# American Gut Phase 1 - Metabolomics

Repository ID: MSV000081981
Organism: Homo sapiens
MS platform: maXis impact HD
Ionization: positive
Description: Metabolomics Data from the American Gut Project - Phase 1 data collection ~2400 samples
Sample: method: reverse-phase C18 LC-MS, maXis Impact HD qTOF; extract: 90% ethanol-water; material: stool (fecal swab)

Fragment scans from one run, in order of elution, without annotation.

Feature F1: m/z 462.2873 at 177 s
```
89.0585 100
133.0843 94
177.1104 46
459.2790 40
460.2811 34
134.0875 18
178.1136 13
221.1353 11
90.0620 8
87.0427 6
265.1627 5
222.1392 4
415.2521 3
175.0953 3
```

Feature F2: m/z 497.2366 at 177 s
```
495.2404 100
497.2364 12
437.2343 11
438.2367 2
```

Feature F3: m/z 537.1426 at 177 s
```
371.0787 100
223.0256 84
205.0163 75
241.0363 70
389.0879 61
187.0052 23
372.0822 19
390.0934 14
224.0294 8
259.0461 6
242.0389 6
206.0206 6
391.1012 4
184.9867 3
```

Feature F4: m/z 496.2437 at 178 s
```
496.2447 100
437.2351 41
438.2362 6
```

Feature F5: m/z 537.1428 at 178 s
```
371.0789 100
223.0266 71
389.0887 65
205.0149 62
241.0367 51
187.0060 23
390.0927 14
372.0827 12
206.0194 9
224.0290 9
243.0356 5
259.0443 4
371.0250 4
151.0037 4
```

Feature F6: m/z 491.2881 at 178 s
```
473.2592 100
103.0381 34
89.0583 32
437.2336 29
133.0848 22
474.2646 22
491.2850 16
177.1098 14
147.0617 8
191.0900 8
87.0425 7
221.1346 7
475.2615 7
131.0693 4
```

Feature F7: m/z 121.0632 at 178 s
```
121.0632 100
93.0717 12
105.0426 9
103.0593 6
91.0520 5
```

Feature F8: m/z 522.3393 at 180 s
```
503.3060 100
520.3323 92
89.0586 47
133.0844 43
504.3088 24
177.1107 22
221.1362 6
505.3118 5
265.1632 4
522.3380 4
87.0431 4
134.0878 3
309.1886 3
459.2795 3
```

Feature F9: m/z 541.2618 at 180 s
```
541.2624 100
539.2667 43
393.2010 1
495.2486 1
439.0695 1
```

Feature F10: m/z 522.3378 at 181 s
```
503.3058 100
520.3319 92
133.0844 45
89.0585 40
504.3089 23
177.1103 21
221.1365 7
505.3098 5
522.3380 5
309.1904 4
271.1287 4
265.1621 3
459.2776 3
87.0425 3
```

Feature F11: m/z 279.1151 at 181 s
```
279.1180 100
160.0444 32
205.0117 26
204.0699 26
249.0413 25
182.0622 20
147.0391 19
138.0318 17
160.9891 17
226.0830 16
178.9986 15
248.0226 14
89.0590 13
235.0888 13
```

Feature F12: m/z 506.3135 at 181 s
```
133.0844 100
89.0584 82
503.3061 63
177.1104 52
504.3094 35
221.1364 16
134.0876 11
178.1144 9
265.1615 7
90.0617 7
87.0427 6
309.1890 5
175.0954 4
131.0676 4
```

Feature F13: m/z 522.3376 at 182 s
```
503.3057 100
520.3322 93
133.0842 44
89.0586 41
504.3086 23
177.1107 22
221.1369 8
505.3126 6
522.3370 5
265.1622 4
309.1882 4
459.2771 3
87.0432 3
134.0879 3
```

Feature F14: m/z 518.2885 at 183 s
```
503.3058 100
133.0845 52
89.0584 38
177.1111 25
504.3079 15
103.0378 10
221.1363 7
265.1619 5
87.0431 3
235.1183 3
459.2794 3
309.1869 3
178.1154 3
131.0707 3
```

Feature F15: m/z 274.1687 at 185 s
```
133.0859 100
89.0585 61
102.0637 25
155.0992 21
177.1107 19
124.0800 15
239.1506 12
107.0713 11
90.9783 9
111.0743 8
178.0884 8
199.1246 8
178.1251 7
155.0522 7
```

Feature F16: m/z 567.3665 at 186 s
```
564.3595 100
547.3320 79
133.0843 53
565.3622 50
89.0585 46
548.3351 34
177.1104 21
221.1364 7
549.3374 6
265.1631 4
87.0434 3
309.1902 3
134.0880 3
90.0618 3
```

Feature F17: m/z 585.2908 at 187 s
```
583.2931 100
585.2911 21
525.2867 8
526.2915 2
```

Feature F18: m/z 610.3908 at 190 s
```
608.3848 100
591.3577 42
133.0842 22
89.0584 20
592.3599 13
177.1102 10
610.3912 7
593.3628 3
221.1355 3
87.0428 2
```

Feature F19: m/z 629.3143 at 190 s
```
629.3139 100
627.3227 27
315.1486 1
414.1406 1
435.2102 1
451.8483 1
626.9907 1
173.0087 1
404.9835 1
622.0446 1
255.2004 1
583.2935 1
316.1551 1
365.1284 1
```

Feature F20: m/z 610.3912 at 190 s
```
608.3855 100
591.3588 45
133.0845 22
89.0585 19
592.3621 12
177.1105 10
610.3907 7
221.1372 4
593.3644 3
```

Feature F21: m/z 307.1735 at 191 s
```
89.0587 100
144.0765 84
133.0841 72
166.0891 66
177.1093 28
188.1007 20
305.1568 19
210.1203 14
134.0839 11
173.0786 11
151.0796 10
221.1397 10
285.1677 9
204.9824 8
```

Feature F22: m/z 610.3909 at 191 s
```
608.3851 100
591.3578 43
133.0844 26
89.0585 25
592.3616 14
177.1103 11
610.3876 7
221.1361 4
593.3670 3
87.0428 3
134.0875 2
```

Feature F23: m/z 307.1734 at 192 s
```
89.0586 100
133.0852 41
166.0888 30
144.0746 29
307.1691 19
157.9963 12
305.1514 11
155.0985 11
188.1007 9
117.0720 9
233.1385 9
219.9692 8
83.0504 8
232.9382 8
```

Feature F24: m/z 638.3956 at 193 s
```
635.3840 100
133.0839 78
89.0585 52
177.1098 46
636.3893 45
638.3972 18
221.1370 13
87.0442 12
134.0859 8
265.1635 8
309.1889 7
175.0935 7
591.3492 5
485.2967 5
```

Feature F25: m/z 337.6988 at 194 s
```
89.0582 100
133.0845 63
315.1543 54
166.0907 49
329.1863 40
144.0749 36
188.1012 26
177.1091 23
189.0423 22
251.0778 22
233.0674 20
145.0160 19
207.0538 18
210.1124 17
```

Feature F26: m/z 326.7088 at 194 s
```
133.0845 100
89.0577 86
177.1106 67
199.1225 29
144.0754 25
166.0883 25
155.0980 24
221.1377 17
124.0785 13
318.1977 10
146.0898 9
90.0613 9
265.1649 8
243.1450 7
```

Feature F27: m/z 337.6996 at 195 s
```
89.0584 100
166.0888 64
188.1024 54
144.0762 49
133.0836 49
315.1554 48
251.0768 37
177.1094 29
210.1180 28
329.1842 28
233.0666 28
218.0970 26
277.0961 24
329.6901 17
```

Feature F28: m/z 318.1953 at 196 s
```
89.0590 100
133.0842 58
177.1116 31
80.0545 20
102.0678 19
155.0976 17
111.0724 9
134.0869 7
265.1670 6
301.1511 5
221.1375 5
90.0626 4
268.1310 4
129.0850 3
```

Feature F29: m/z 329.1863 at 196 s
```
144.0754 100
89.0578 73
166.0880 68
177.1105 24
133.0841 23
134.0905 19
87.0450 15
309.1842 15
210.1233 14
319.2020 12
177.0916 11
168.1500 10
286.1079 10
188.1065 9
```

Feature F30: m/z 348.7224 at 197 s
```
89.0586 100
133.0844 81
177.1107 47
155.0979 26
221.1371 18
340.2085 15
199.1246 15
166.0883 14
124.0799 11
144.0745 11
80.0525 7
164.1015 7
243.1495 7
210.1122 7
```

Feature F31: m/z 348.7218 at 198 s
```
89.0581 100
133.0845 96
177.1107 64
221.1387 31
199.1236 27
155.0977 24
124.0796 18
340.2078 16
144.0754 15
166.0883 15
102.0669 12
243.1525 11
80.0533 10
188.1023 9
```

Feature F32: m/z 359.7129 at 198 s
```
89.0583 100
133.0846 88
166.0890 66
351.2009 49
144.0749 47
210.1166 40
188.1015 39
177.1108 31
254.1431 18
232.1296 16
337.1673 16
221.1355 13
233.0681 11
351.7011 9
```

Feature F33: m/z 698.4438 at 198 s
```
696.4377 100
679.4119 28
133.0844 27
89.0585 24
698.4434 10
680.4141 10
177.1112 9
87.0441 4
681.4190 3
134.0878 3
```

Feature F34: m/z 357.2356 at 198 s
```
89.0586 100
133.0839 54
177.1105 42
340.2108 36
351.1997 25
221.1366 24
166.0866 23
188.1022 16
233.0690 16
265.1613 14
277.0941 14
232.1291 14
189.0429 13
340.7172 12
```

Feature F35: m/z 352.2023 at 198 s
```
89.0580 100
133.0847 87
144.0754 76
166.0890 67
188.1030 36
177.1100 35
221.1354 14
210.1151 14
232.1313 7
145.0769 4
90.0624 4
173.0754 3
87.0420 3
191.0760 3
```

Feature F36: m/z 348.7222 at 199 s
```
89.0588 100
133.0841 87
177.1106 51
221.1373 22
199.1234 19
102.0665 19
155.0969 18
166.0881 16
124.0799 15
144.0754 12
340.2058 11
87.0425 8
80.0535 8
146.0935 6
```

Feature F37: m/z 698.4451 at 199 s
```
696.4384 100
133.0846 26
89.0586 26
679.4109 24
177.1106 10
698.4458 9
680.4157 9
221.1360 3
87.0431 3
131.0685 2
```

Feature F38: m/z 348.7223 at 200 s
```
89.0586 100
133.0840 82
177.1099 73
102.0660 25
155.0997 24
221.1387 23
147.0417 21
123.0432 19
347.1795 18
149.0582 18
103.0365 16
87.0417 13
124.0784 10
199.1244 10
```

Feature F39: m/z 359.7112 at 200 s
```
89.0592 100
133.0846 96
166.0890 72
188.1019 65
144.0754 52
351.1988 43
177.1142 25
232.1290 14
245.1873 14
277.0933 12
218.0891 12
239.1505 12
103.0362 11
240.1107 11
```

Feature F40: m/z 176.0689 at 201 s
```
130.0638 100
176.0703 51
131.0686 10
111.0029 5
159.0643 5
92.9373 4
```

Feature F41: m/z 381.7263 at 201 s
```
89.0583 100
133.0847 66
373.2146 59
166.0885 55
188.1018 49
177.1099 37
144.0754 34
210.1156 32
232.1290 27
373.7167 21
254.1441 13
221.1402 12
362.7229 12
362.2218 10
```

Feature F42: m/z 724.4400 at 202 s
```
89.0577 100
133.0840 91
177.1096 49
724.4432 44
175.0950 30
265.1643 24
309.1810 17
353.2181 12
131.0674 12
87.0426 11
441.2621 9
221.1316 9
397.2487 9
88.0456 8
```

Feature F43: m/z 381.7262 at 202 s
```
133.0848 100
89.0584 97
166.0892 55
188.1013 53
373.2137 49
210.1145 48
144.0758 43
177.1103 31
232.1269 21
221.1381 18
373.7136 18
254.1417 15
362.2205 13
362.7258 12
```

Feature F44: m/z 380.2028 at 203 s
```
89.0587 100
133.0851 76
177.1118 38
144.0772 32
166.0899 29
188.1013 26
87.0412 25
373.2194 24
221.1360 22
199.1273 18
362.2218 17
120.0788 15
103.0356 12
239.1249 12
```

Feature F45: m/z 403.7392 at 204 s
```
89.0583 100
395.2259 79
133.0844 76
177.1104 54
144.0751 49
166.0892 46
188.1022 46
210.1151 36
232.1271 32
395.7304 26
384.2333 25
384.7383 22
254.1407 19
155.0986 10
```

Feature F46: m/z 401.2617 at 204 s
```
89.0588 100
133.0839 87
177.1110 69
384.2371 43
232.1299 32
395.2265 31
221.1390 29
188.1044 24
144.0740 23
166.0883 20
233.0685 19
199.1242 18
155.0970 17
384.7336 16
```

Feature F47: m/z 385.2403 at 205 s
```
89.0586 100
133.0842 94
177.1103 60
155.0974 38
102.0663 30
124.0797 17
80.0532 16
199.1247 14
131.0688 13
221.1343 10
178.1108 9
111.0709 7
90.0619 6
243.1522 6
```

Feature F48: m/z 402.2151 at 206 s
```
133.0836 100
89.0589 97
177.1107 76
395.2234 41
131.0686 29
254.1439 25
144.0751 23
232.1256 20
384.2383 20
217.1046 16
166.0874 16
103.0348 15
162.0866 15
133.9686 14
```

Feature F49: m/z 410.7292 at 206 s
```
133.0844 100
103.0385 94
144.0767 77
89.0576 68
210.1161 59
206.1107 46
151.0661 45
199.1272 43
217.1000 39
239.1163 39
391.2203 39
221.1374 39
358.1841 37
90.0659 35
```

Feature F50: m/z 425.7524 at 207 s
```
89.0581 100
417.2411 84
133.0840 84
166.0897 60
177.1101 52
188.1019 51
417.7414 42
210.1139 40
144.0757 38
254.1416 33
232.1263 32
221.1368 25
406.2481 23
414.7670 13
```

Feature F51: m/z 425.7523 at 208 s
```
89.0588 100
133.0843 71
417.2385 53
188.1035 45
177.1101 40
166.0879 36
210.1152 35
232.1304 26
144.0755 25
417.7404 23
221.1377 21
406.2489 20
254.1414 19
406.7487 9
```

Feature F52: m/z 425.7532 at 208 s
```
89.0589 100
133.0847 79
417.2400 54
177.1099 49
188.1035 49
166.0897 45
417.7399 30
103.0365 24
232.1291 23
210.1132 23
221.1371 21
144.0753 15
254.1431 15
261.1308 13
```

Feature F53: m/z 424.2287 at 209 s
```
89.0585 100
133.0840 55
406.2465 46
417.2386 38
103.0369 37
221.1380 33
188.0965 26
166.0889 24
144.0775 19
414.7635 18
195.0927 18
210.1131 18
417.7424 18
155.0949 17
```

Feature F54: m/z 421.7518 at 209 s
```
133.0850 100
89.0575 63
103.0375 60
177.1110 38
87.0439 31
188.1015 27
406.2482 24
155.0986 23
206.1160 21
210.1191 19
146.1009 18
166.0880 18
283.1736 17
147.0645 15
```

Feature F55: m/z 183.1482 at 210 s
```
183.1467 100
156.1367 79
141.9566 11
97.9662 7
85.0620 5
81.0680 5
142.9731 4
101.9452 4
155.1227 4
165.0545 4
159.9651 3
```

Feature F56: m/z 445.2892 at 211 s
```
89.0581 100
133.0851 49
439.2511 39
177.1114 36
443.2414 25
232.1285 23
210.1152 23
428.2674 22
166.0889 22
436.7738 21
265.1673 19
428.7747 13
384.2350 12
439.7546 12
```

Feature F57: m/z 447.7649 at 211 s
```
133.0848 100
89.0583 90
188.1020 50
144.0751 45
210.1147 41
439.2463 38
177.1121 36
428.2588 20
254.1482 19
439.7525 18
261.1267 17
428.7693 16
232.1299 16
173.0769 15
```

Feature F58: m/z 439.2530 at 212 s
```
89.0587 100
133.0834 64
221.1382 35
155.0979 31
177.1104 31
166.0884 23
188.1033 23
199.1222 23
90.0618 23
210.1160 22
437.2367 20
232.1324 19
144.0741 16
243.1551 16
```

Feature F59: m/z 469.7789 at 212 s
```
89.0579 100
133.0847 72
461.2672 55
177.1109 48
461.7676 43
254.1441 33
144.0736 32
232.1291 32
210.1111 29
450.2757 28
166.0891 25
450.7785 25
221.1375 24
458.7891 22
```

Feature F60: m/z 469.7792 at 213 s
```
89.0583 100
133.0844 98
177.1104 59
461.2715 41
210.1152 40
144.0751 37
166.0864 36
232.1279 34
254.1387 25
188.1000 21
461.7715 21
276.1531 18
221.1346 16
450.7804 15
```

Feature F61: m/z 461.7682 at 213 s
```
133.0844 100
89.0582 90
177.1102 59
166.0891 34
188.1016 32
144.0742 27
210.1153 19
221.1368 16
265.1614 15
87.0425 13
232.1310 12
199.1252 10
90.0630 9
276.1544 7
```

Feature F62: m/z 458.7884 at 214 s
```
89.0580 100
133.0847 95
177.1107 71
199.1255 36
221.1351 30
144.0763 21
155.0958 21
457.2402 18
80.0537 18
210.1170 17
166.0878 17
243.1490 16
147.0641 14
457.1016 14
```

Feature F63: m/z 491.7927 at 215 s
```
133.0843 100
89.0581 93
483.2795 89
177.1095 55
472.7909 34
483.7839 34
232.1284 33
166.0860 32
480.7994 30
210.1168 30
254.1420 29
188.1000 28
144.0751 25
472.2888 23
```

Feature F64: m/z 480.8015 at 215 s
```
89.0580 100
133.0839 91
177.1104 50
479.2462 47
221.1384 40
166.0884 24
243.1499 22
144.0750 20
265.1663 19
155.1004 15
199.1270 15
80.0527 14
210.1132 12
232.1280 11
```

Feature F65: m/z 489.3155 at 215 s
```
133.0840 100
89.0585 60
487.2673 41
483.2767 40
232.1301 38
177.1113 31
166.0882 29
480.8065 21
188.1040 20
481.2976 17
276.1554 14
487.7660 14
472.2926 14
254.1448 13
```

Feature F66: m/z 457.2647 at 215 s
```
89.0597 100
103.0368 48
87.0426 45
177.1116 41
109.0589 28
133.0836 25
124.0802 20
221.1391 17
243.1523 16
293.1343 15
228.1280 14
120.0820 13
265.1625 12
237.0225 12
```

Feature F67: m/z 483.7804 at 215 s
```
89.0586 100
133.0848 63
378.1522 54
243.0861 53
177.1091 41
166.0886 26
221.1371 24
144.0748 23
379.1618 18
243.1501 16
102.0674 15
232.1301 14
188.1036 14
155.0994 13
```

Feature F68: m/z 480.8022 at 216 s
```
89.0582 100
133.0840 84
177.1109 62
221.1357 34
479.2467 22
472.2893 18
243.0845 16
166.0893 15
188.1014 13
144.0740 13
175.0968 12
378.1524 11
87.0439 11
210.1121 11
```

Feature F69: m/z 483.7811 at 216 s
```
378.1525 100
243.0853 75
89.0577 70
133.0850 60
177.1106 40
379.1612 36
188.1032 24
244.0906 22
481.2712 16
257.1010 15
198.0681 14
166.0876 13
221.1429 12
172.0856 11
```

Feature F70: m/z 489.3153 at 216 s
```
133.0845 100
89.0586 98
379.1578 90
487.2628 65
483.7763 56
177.1090 48
243.1508 40
166.0889 38
487.7620 37
486.2355 32
483.2844 30
244.0922 29
217.1043 28
144.0711 27
```

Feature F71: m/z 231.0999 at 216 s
```
231.1005 100
137.0574 71
121.0617 53
107.0477 22
125.0566 9
108.0508 8
213.0853 7
135.0422 6
138.0629 6
109.0643 4
136.0432 4
188.8337 3
156.0872 3
126.0963 3
```

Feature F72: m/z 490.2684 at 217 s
```
89.0595 100
133.0849 92
177.1144 44
483.2780 33
103.0376 33
144.0783 27
155.1000 22
221.1374 21
166.0854 21
199.1219 21
243.1509 20
163.0948 18
131.0729 17
235.1167 16
```

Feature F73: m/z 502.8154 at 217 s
```
89.0582 100
133.0835 85
501.2609 67
177.1112 48
221.1365 29
199.1252 24
232.1253 23
188.1021 16
243.1543 15
210.1155 14
80.0531 12
494.2987 11
87.0432 10
254.1434 10
```

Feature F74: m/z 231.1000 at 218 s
```
137.0585 100
231.0987 86
121.0634 69
107.0473 59
125.0592 19
93.0683 11
119.0463 10
122.0652 10
103.0627 10
137.0120 10
109.0687 9
135.0424 9
127.0741 9
137.0948 9
```

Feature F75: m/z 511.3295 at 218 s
```
89.0583 100
133.0843 80
177.1103 63
505.2874 50
509.2764 48
254.1390 41
188.1006 36
232.1258 33
166.0891 32
221.1393 32
502.8130 32
509.7827 32
210.1179 28
503.3138 26
```

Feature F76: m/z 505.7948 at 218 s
```
89.0586 100
133.0849 82
177.1102 43
221.1389 35
144.0750 32
188.1015 29
210.1149 25
166.0871 16
254.1381 16
265.1649 13
243.1469 12
155.0997 11
232.1278 9
437.2283 8
```

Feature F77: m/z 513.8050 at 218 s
```
89.0579 100
133.0840 96
177.1088 90
188.1013 61
505.2908 60
505.7895 57
210.1140 56
221.1367 39
503.3129 35
166.0928 35
276.1540 27
232.1303 25
144.0741 23
265.1661 21
```

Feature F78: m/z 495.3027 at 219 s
```
133.0839 100
89.0583 66
177.1138 60
221.1361 34
124.0791 26
155.0981 19
199.1264 17
87.0431 15
175.0952 12
146.0929 11
111.0724 10
102.0662 9
90.0621 9
153.0906 8
```

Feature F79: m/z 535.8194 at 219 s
```
133.0838 100
89.0582 83
527.3082 70
535.8207 62
177.1096 58
528.3099 26
265.1662 22
166.0911 21
232.1263 19
527.8005 19
276.1548 19
525.3347 18
221.1361 16
524.8320 15
```

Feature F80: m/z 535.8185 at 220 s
```
89.0578 100
133.0849 89
527.8090 75
527.3049 62
535.8125 51
177.1102 44
524.8254 41
166.0906 34
525.3285 34
188.1031 30
232.1264 28
265.1667 26
155.0975 22
254.1417 19
```

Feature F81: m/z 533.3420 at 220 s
```
89.0590 100
133.0845 72
177.1089 51
524.8292 48
525.3279 42
527.3094 40
531.2838 30
516.3218 28
188.1015 28
254.1417 28
527.8085 26
276.1508 19
232.1286 16
210.1129 15
```

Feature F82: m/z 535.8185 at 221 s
```
133.0846 100
89.0581 77
535.8240 41
177.1094 38
527.3068 32
232.1285 29
527.8127 29
254.1408 27
210.1159 26
221.1339 23
524.8284 21
525.3246 21
155.0988 19
199.1206 18
```

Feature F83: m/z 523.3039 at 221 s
```
89.0578 100
133.0835 76
177.1059 46
103.0372 37
221.1373 34
199.1263 26
265.1666 25
124.0783 16
243.1522 16
155.0955 14
250.1432 12
230.1404 12
113.0579 11
517.3019 11
```

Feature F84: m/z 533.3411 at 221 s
```
89.0588 100
133.0844 69
210.1146 57
177.1096 48
199.1224 29
232.1253 27
524.8387 25
531.2933 25
527.3012 24
274.1855 23
276.1524 22
166.0849 21
243.1471 20
309.1831 19
```

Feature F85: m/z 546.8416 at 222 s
```
133.0832 100
177.1109 89
89.0597 81
545.2869 59
221.1376 35
265.1637 17
243.1534 15
87.0420 15
144.0791 13
232.1250 13
274.1786 12
155.0943 12
276.1631 11
188.1001 10
```

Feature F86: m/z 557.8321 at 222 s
```
557.8273 100
133.0838 94
549.3185 92
177.1106 91
89.0592 79
549.8228 48
254.1401 43
221.1380 39
232.1269 30
546.8429 30
547.3420 23
555.8587 21
538.8391 20
555.3510 20
```

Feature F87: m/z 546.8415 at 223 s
```
133.0838 100
89.0583 86
177.1112 50
221.1373 36
545.2867 27
309.1906 19
199.1257 18
144.0751 16
265.1635 15
102.0653 15
232.1344 15
87.0428 14
243.1506 14
188.1017 13
```

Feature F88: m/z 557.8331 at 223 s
```
133.0817 100
89.0584 97
549.3250 82
177.1099 75
166.0874 44
221.1340 41
549.8184 39
546.8423 31
555.3624 28
254.1405 26
276.1527 25
547.3394 24
80.0534 21
283.1432 18
```

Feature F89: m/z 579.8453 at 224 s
```
579.8452 100
133.0834 74
571.8386 57
571.3323 55
89.0579 49
177.1109 48
577.3720 39
568.8600 38
232.1264 33
221.1394 27
569.3597 24
577.8737 21
572.3370 20
144.0745 17
```

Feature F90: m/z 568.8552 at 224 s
```
133.0844 100
89.0582 65
177.1087 60
567.2987 36
221.1368 28
243.1500 28
166.0892 25
254.1395 16
144.0778 16
188.1012 14
565.8300 14
296.1937 13
124.0797 13
175.0939 13
```

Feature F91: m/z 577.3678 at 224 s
```
133.0852 100
89.0583 87
571.3306 52
177.1130 50
569.3565 33
571.8403 28
575.3160 24
577.3707 21
188.1002 21
193.0492 21
210.1205 19
134.0880 18
166.0894 18
221.1331 15
```
